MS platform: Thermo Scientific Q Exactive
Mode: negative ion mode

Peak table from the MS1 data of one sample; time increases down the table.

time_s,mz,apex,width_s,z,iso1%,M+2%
474,106.041,5.6e5,2,-,-,-
475,231.124,5.1e5,11,1,15,-
475,201.113,1.2e6,17,1,12,-
475,74.024,2.7e5,16,-,-,-
476,187.072,4.1e5,7,-,-,-
476,189.040,3.5e5,8,-,-,-
476,171.066,3.3e5,13,-,-,-
476,245.103,3.1e5,8,-,-,-
476,221.046,3.0e5,7,-,-,-
476,243.124,2.8e5,11,-,-,-
476,243.087,2.8e5,12,-,-,-
476,217.035,2.3e5,7,-,-,-
477,360.072,1.5e6,7,1,13,-
477,203.056,1.1e6,8,1,8,-
477,217.108,8.7e5,8,1,13,-
477,99.045,6.4e5,9,-,-,-
477,229.072,6.1e5,9,1,13,-
477,146.046,6.0e5,7,1,11,-
477,213.041,4.2e5,8,1,15,-
477,227.056,3.9e5,7,-,-,-
477,259.073,3.0e5,7,-,-,-
477,199.098,2.9e5,9,-,-,-
477,143.035,2.3e5,11,-,-,-
477,241.072,2.2e5,14,-,-,-
477,231.087,5.9e5,8,-,-,-
477,215.093,4.9e5,11,-,-,-
477,257.067,4.7e5,9,1,16,-
477,259.082,4.6e5,10,1,15,-
477,259.119,3.6e5,9,-,-,-
477,111.009,3.5e5,13,-,-,-
477,221.067,3.4e5,8,-,-,-
477,187.025,3.2e5,9,-,-,-
477,187.061,2.8e5,11,-,-,-
477,305.045,2.3e5,7,-,-,-
477,201.041,8.7e5,7,-,-,-
477,215.056,4.9e5,8,1,12,-
477,201.077,4.6e5,10,1,13,-
477,217.072,4.3e5,8,-,-,-
477,229.108,3.3e5,9,-,-,-
477,273.098,3.3e5,8,-,-,-
477,213.077,3.2e5,10,-,-,-
477,153.019,2.6e5,6,-,-,-
477,175.025,2.5e5,8,-,-,-
477,199.061,2.3e5,8,-,-,-
478,173.082,6.5e5,13,-,-,-
478,127.076,4.5e5,9,-,-,-
478,157.014,3.7e5,6,-,-,-
478,155.035,3.6e5,8,-,-,-
478,157.051,3.0e5,16,-,-,-
478,197.082,2.5e5,9,-,-,-
478,165.019,1.5e6,8,1,10,-
478,199.969,5.3e5,9,-,-,-
478,87.045,3.7e5,71,-,-,-
478,322.069,3.6e5,7,-,-,-
478,187.098,9.7e5,10,1,11,-
478,295.050,3.1e5,9,-,-,-
478,231.099,2.2e5,7,-,-,-
479,116.929,5.7e5,11,-,-,-
480,99.006,1.4e6,37,-,-,-
480,194.906,2.4e5,17,-,-,-
480,73.029,9.4e5,32,-,-,-
480,216.099,8.2e5,7,1,10,-
480,135.895,6.8e5,13,-,-,-
480,219.078,2.9e5,40,-,-,-
481,132.900,3.1e5,13,-,-,-
481,117.019,1.8e6,29,-,-,-
482,76.970,2.4e5,54,-,-,-
483,138.020,1.5e6,13,1,7,-
483,94.030,1.2e6,12,1,7,-
483,115.076,7.9e5,82,-,-,-
483,159.066,1.7e6,13,1,8,-
483,164.003,4.8e5,2,-,-,-
485,164.005,6.7e5,3,-,-,-
485,147.045,1.3e6,5,-,-,-
485,106.041,6.2e5,1,-,-,-
485,164.138,7.0e5,4,1,9,-
486,86.000,9.8e5,78,-,-,-
486,176.984,2.2e5,42,-,-,-
487,164.005,8.3e5,4,-,-,-
487,164.153,2.3e5,5,-,-,-
487,172.958,2.8e5,50,-,-,-
487,163.992,2.7e5,3,-,-,-
488,147.045,1.7e6,3,-,-,-
488,92.928,5.9e5,60,-,-,-
488,163.991,2.4e5,7,-,-,-
489,94.925,4.2e5,57,-,-,-
489,156.999,3.0e5,68,-,-,-
489,141.070,2.4e5,7,-,-,-
489,164.151,2.8e5,2,-,-,-
489,144.103,5.0e5,20,-,-,-
490,163.993,3.0e5,3,-,-,-
491,235.954,3.0e5,38,-,-,-
492,164.004,1.2e6,3,-,-,-
493,589.223,3.2e5,15,-,-,-
495,74.024,2.8e5,12,-,-,-
495,583.203,5.9e5,14,-,-,-
496,112.986,9.3e5,79,-,-,-
497,164.003,1.3e6,3,-,-,-
497,588.220,1.1e6,16,-,-,-
497,585.210,3.4e5,14,1,47,-
497,582.199,1.7e6,15,-,-,-
497,179.038,1.0e6,78,-,-,-
498,157.123,6.4e5,353,-,-,-
499,125.900,2.5e5,6,-,-,-
500,129.056,7.5e5,7,-,-,-
500,125.900,2.4e5,7,-,-,-
501,116.051,7.5e5,10,-,-,-
501,208.935,3.0e5,32,-,-,-
501,285.086,7.8e5,22,-,-,-
502,126.905,7.0e5,76,-,-,-
502,119.947,6.3e5,3,-,-,-
502,140.963,2.5e5,4,-,-,-
503,116.051,8.3e5,13,-,-,-
503,299.071,3.9e5,21,-,-,-
503,202.046,2.3e5,23,-,-,-
503,73.029,7.8e5,2,-,-,-
503,116.973,5.9e5,2,-,-,-
503,106.041,2.7e5,3,-,-,-
503,329.151,5.1e5,16,1,18,-
504,261.041,5.6e5,20,-,-,-
504,239.059,3.6e5,19,-,-,-
504,225.065,2.8e5,24,-,-,-
504,74.024,2.6e5,7,-,-,-
504,368.162,6.3e5,15,1,23,-
504,164.153,6.0e5,7,-,-,-
504,537.665,3.2e5,15,-,-,-
504,390.144,3.0e5,15,-,-,-
504,204.080,2.3e5,17,-,-,-
504,142.066,2.5e5,19,-,-,-
505,204.064,6.4e5,29,-,-,-
505,73.029,6.8e5,8,-,-,-
505,116.973,5.6e5,2,-,-,-
505,248.054,3.5e5,25,-,-,-
506,98.967,5.9e5,2,-,-,-
506,130.039,4.4e5,2,-,-,-
506,202.989,3.9e5,7,-,-,-
506,129.092,3.2e5,341,-,-,-
506,130.134,5.8e5,1,-,-,-
506,260.060,8.5e5,26,-,-,-
506,158.061,4.3e5,25,-,-,-
506,203.174,3.9e5,2,1,12,-
507,222.030,6.8e5,28,1,12,37
507,130.136,6.1e5,3,-,-,-
507,151.061,1.6e6,112,-,-,-
507,200.048,6.6e5,26,-,-,-
507,351.133,4.5e5,14,-,-,-
507,247.078,3.4e5,26,-,-,-
507,144.046,2.2e5,38,-,-,-
508,202.991,3.7e5,8,-,-,-
508,340.034,2.8e5,22,-,-,-
508,140.963,2.6e5,3,-,-,-
508,98.967,6.4e5,31,-,-,-
508,125.900,2.6e5,9,-,-,-
508,130.040,9.5e5,3,-,-,-
508,115.076,6.5e5,6,-,-,-
509,119.947,6.2e5,9,-,-,-
509,121.944,2.5e5,69,-,-,-
509,165.069,6.7e5,24,-,-,-
509,164.153,6.3e5,2,1,11,-
509,116.973,6.2e5,3,-,-,-
509,166.078,5.8e5,24,-,-,-
509,126.905,7.2e5,3,-,-,-
509,166.076,5.9e5,24,-,-,-
510,163.991,6.2e5,3,-,-,-
510,130.134,1.3e6,2,-,-,-
510,86.000,7.7e5,4,-,-,-
511,164.151,5.6e5,3,-,-,-
511,202.992,2.6e5,7,-,-,-
511,130.135,1.5e6,1,-,-,-
511,130.030,4.5e5,3,-,-,-
511,125.900,2.4e5,6,-,-,-
511,164.006,1.8e6,3,1,9,-
511,130.040,1.7e6,3,1,6,-
511,526.166,2.3e5,15,-,-,-
512,74.024,2.5e5,8,-,-,-
512,130.039,1.5e6,2,1,7,-
512,126.905,7.1e5,2,-,-,-
512,295.166,2.6e5,19,-,-,-
512,164.003,1.5e6,2,1,10,-
512,87.009,7.3e5,3,-,-,-
512,163.993,5.0e5,2,-,-,-
512,130.145,4.3e5,2,-,-,-
512,140.962,2.3e5,2,-,-,-
513,525.665,4.3e5,17,1,26,-
513,106.041,6.3e5,1,-,-,-
513,141.070,2.7e5,2,-,-,-
513,86.000,8.0e5,2,-,-,-
513,163.990,4.2e5,2,-,-,-
514,126.905,6.9e5,4,-,-,-
514,130.144,6.3e5,2,-,-,-
514,164.151,4.7e5,2,-,-,-
514,86.000,7.5e5,1,-,-,-
514,119.947,6.2e5,3,-,-,-
514,163.992,4.3e5,2,-,-,-
514,164.153,3.8e5,4,-,-,-
515,317.148,3.8e5,21,-,-,-
515,164.005,1.4e6,4,1,9,-
515,115.076,6.2e5,5,-,-,-
515,164.151,4.3e5,2,-,-,-
516,129.056,6.8e5,2,-,-,-
516,92.034,4.6e5,8,-,-,-
516,125.900,2.4e5,3,-,-,-
516,164.138,1.2e6,2,1,10,-
517,164.140,1.1e6,2,-,-,-
517,130.030,7.3e5,4,-,-,-
518,164.005,1.1e6,3,1,10,-
518,130.143,8.4e5,4,-,-,-
518,87.009,7.0e5,2,-,-,-
518,140.964,2.8e5,10,-,-,-
518,73.029,6.3e5,11,-,-,-
518,199.170,2.9e5,155,-,-,-
519,130.145,8.0e5,2,-,-,-
519,86.000,7.3e5,4,-,-,-
519,119.017,1.2e6,45,-,-,-
519,126.905,6.9e5,3,-,-,-
519,87.009,7.4e5,2,-,-,-
520,130.143,9.4e5,2,-,-,-
520,164.138,9.1e5,3,-,-,-
520,115.076,7.0e5,2,-,-,-
520,74.024,2.5e5,3,-,-,-
521,130.145,8.0e5,2,-,-,-
521,164.006,7.8e5,9,-,-,-
521,116.973,6.8e5,58,-,-,-
521,125.900,2.2e5,4,-,-,-
521,130.031,1.1e6,5,-,-,-
521,164.139,8.4e5,4,-,-,-
521,87.009,7.1e5,3,-,-,-
522,126.905,6.9e5,30,-,-,-
522,106.041,2.6e5,1,-,-,-
522,86.000,7.2e5,1,-,-,-
522,141.070,2.9e5,5,-,-,-
523,119.017,1.2e6,1,-,-,-
523,130.143,1.1e6,2,-,-,-
523,86.000,7.3e5,20,-,-,-
524,103.040,3.8e5,9,-,-,-
524,101.061,4.8e5,20,-,-,-
524,119.017,1.3e6,2,-,-,-
524,87.009,6.3e5,3,-,-,-
524,171.139,3.1e5,258,1,16,-
525,92.035,4.2e5,6,-,-,-
525,115.076,6.3e5,6,-,-,-
525,417.322,4.1e5,151,-,-,-
525,140.964,2.9e5,5,-,-,-
525,125.900,2.4e5,6,-,-,-
525,100.023,3.0e5,46,-,-,-
525,524.657,2.2e5,16,-,-,-
526,119.017,1.3e6,3,-,-,-
527,130.031,1.3e6,4,-,-,-
527,103.040,3.9e5,11,-,-,-
527,101.024,3.8e5,1,-,-,-
527,106.041,2.4e5,2,-,-,-
528,119.947,5.9e5,8,-,-,-
528,141.070,2.9e5,7,-,-,-
529,130.145,1.3e6,7,-,-,-
529,73.029,5.7e5,2,-,-,-
529,143.108,5.5e5,247,-,-,-
529,74.024,2.6e5,30,-,-,-
530,87.009,7.0e5,5,-,-,-
530,115.076,6.8e5,10,1,9,-
530,164.004,3.4e5,5,-,-,-
530,130.143,1.5e6,3,-,-,-
530,119.017,1.3e6,2,-,-,-
530,73.029,5.5e5,2,-,-,-
531,130.043,4.2e5,1,-,-,-
531,101.024,5.0e5,7,-,-,-
531,173.004,2.7e5,53,-,-,-
532,119.017,1.4e6,6,-,-,-
532,105.989,7.6e5,34,-,-,-
532,87.009,6.3e5,1,-,-,-
532,242.078,4.6e5,30,-,-,-
532,130.145,1.7e6,1,-,-,-
532,92.035,4.6e5,5,-,-,-
533,131.138,3.9e5,14,-,-,-
533,87.009,7.0e5,5,-,-,-
533,73.029,5.4e5,7,-,-,-
533,125.900,2.2e5,2,-,-,-
533,132.091,1.7e6,54,1,7,-
533,131.042,3.9e5,5,-,-,-
533,293.176,2.4e5,73,-,-,-
534,130.030,1.7e6,2,-,-,-
534,106.041,6.7e5,1,-,-,-
534,377.122,2.3e5,16,-,-,-
535,166.064,3.4e5,27,-,-,-
535,190.043,2.8e5,23,-,-,-
535,252.083,2.4e5,30,-,-,-
535,131.035,5.0e5,6,-,-,-
536,101.024,4.7e5,3,-,-,-
536,417.316,2.6e5,4,-,-,-
536,226.075,1.5e6,32,-,-,-
536,261.182,9.4e5,18,-,-,-
536,170.080,9.4e5,20,-,-,-
536,188.046,7.5e5,33,1,10,-
536,92.035,4.6e5,13,-,-,-
536,214.070,4.3e5,50,-,-,-
536,283.164,1.4e6,20,1,14,-
536,215.129,7.4e5,24,-,-,-
536,190.108,4.1e5,31,-,-,-
536,268.122,2.3e5,26,-,-,-
537,131.084,1.6e6,54,1,11,-
537,132.094,1.5e6,13,-,-,-
537,105.989,7.4e5,3,-,-,-
537,140.965,2.3e5,4,-,-,-
538,96.970,1.4e6,32,-,-,-
538,75.009,1.1e6,3,-,-,-
538,131.035,5.8e5,2,-,-,-
538,123.048,4.2e5,11,-,-,-
538,103.040,3.8e5,5,-,-,-
539,215.065,2.7e5,26,-,-,-
539,179.038,9.5e5,13,-,-,-
539,98.967,5.2e5,43,-,-,-
539,294.094,2.4e5,47,-,-,-
539,213.094,5.4e5,32,-,-,-
539,265.075,3.5e5,100,-,-,-
540,140.963,2.9e5,2,-,-,-
540,306.050,4.9e5,49,1,13,-
540,228.064,2.9e5,31,-,-,-
540,131.044,3.7e5,9,-,-,-
540,125.900,2.5e5,9,-,-,-
541,119.017,1.3e6,6,-,-,-
541,119.947,6.2e5,15,-,-,-
541,115.076,5.8e5,4,-,-,-
541,130.200,2.3e5,2,-,-,-
542,128.036,9.6e5,13,-,-,-
542,92.928,4.8e5,16,-,-,-
542,86.000,6.2e5,2,-,-,-
542,94.925,3.4e5,10,-,-,-
543,106.041,3.3e5,1,-,-,-
543,140.962,2.3e5,2,-,-,-
543,130.030,1.5e6,6,-,-,-
543,87.009,6.6e5,2,-,-,-
543,131.139,3.5e5,6,-,-,-
544,115.076,5.9e5,6,-,-,-
544,130.146,3.8e5,1,-,-,-
544,141.071,3.1e5,7,-,-,-
544,73.029,5.0e5,5,-,-,-
545,130.144,1.4e6,3,-,-,-
545,119.947,5.1e5,2,-,-,-
545,125.900,2.7e5,1,-,-,-
546,115.040,7.8e5,2,-,-,-
546,86.000,7.1e5,5,-,-,-
546,87.009,6.5e5,3,-,-,-
546,140.964,3.2e5,4,-,-,-
547,201.113,8.0e5,20,1,15,-
547,73.029,4.7e5,2,-,-,-
547,103.040,3.9e5,12,-,-,-
547,125.900,2.3e5,2,-,-,-
547,130.031,1.3e6,10,-,-,-
547,131.035,1.2e6,7,-,-,-
547,106.041,3.3e5,1,-,-,-
548,123.048,3.6e5,6,-,-,-
549,131.035,1.1e6,1,-,-,-
549,101.024,5.0e5,23,-,-,-
550,130.144,1.2e6,6,-,-,-
550,131.035,1.3e6,1,-,-,-
550,87.009,6.6e5,5,-,-,-
550,92.035,3.6e5,5,-,-,-
550,115.076,5.3e5,3,-,-,-
550,86.000,7.0e5,3,-,-,-
551,131.035,1.4e6,1,-,-,-
552,126.905,6.2e5,3,-,-,-
552,131.071,2.5e5,16,-,-,-
552,101.061,4.3e5,4,-,-,-
552,106.041,3.4e5,1,-,-,-
553,87.009,6.1e5,2,-,-,-
553,115.076,4.8e5,3,-,-,-
553,101.061,3.9e5,1,-,-,-
553,87.045,3.3e5,33,-,-,-
554,119.017,1.0e6,1,-,-,-
554,123.048,3.3e5,2,-,-,-
554,92.035,3.3e5,3,-,-,-
554,126.905,5.9e5,3,-,-,-
555,131.035,1.7e6,4,-,-,-
555,119.017,1.0e6,2,-,-,-
555,101.061,3.5e5,2,-,-,-
555,115.076,5.4e5,3,1,10,-
557,73.029,4.5e5,15,-,-,-
557,119.017,1.0e6,4,-,-,-
557,130.145,1.1e6,1,-,-,-
557,101.061,3.6e5,4,-,-,-
558,87.009,6.5e5,6,-,-,-
558,131.035,1.7e6,3,-,-,-
558,151.061,1.5e6,142,-,-,-
558,179.038,8.1e5,2,1,9,-
558,103.040,3.9e5,74,-,-,-
559,86.000,8.2e5,5,-,-,-
560,131.035,1.7e6,2,-,-,-
560,140.963,3.5e5,5,-,-,-
561,101.024,4.9e5,2,-,-,-
561,130.137,9.5e5,1,-,-,-
561,106.041,4.5e5,2,-,-,-
561,179.038,8.5e5,16,-,-,-
561,115.076,5.6e5,7,-,-,-
561,92.975,2.4e5,139,-,-,-
562,119.017,1.1e6,3,-,-,-
562,130.145,1.1e6,2,-,-,-
563,131.035,1.8e6,2,-,-,-
563,74.025,2.2e5,4,-,-,-
563,87.009,6.2e5,3,-,-,-
563,92.035,3.4e5,73,-,-,-
564,131.035,1.8e6,3,-,-,-
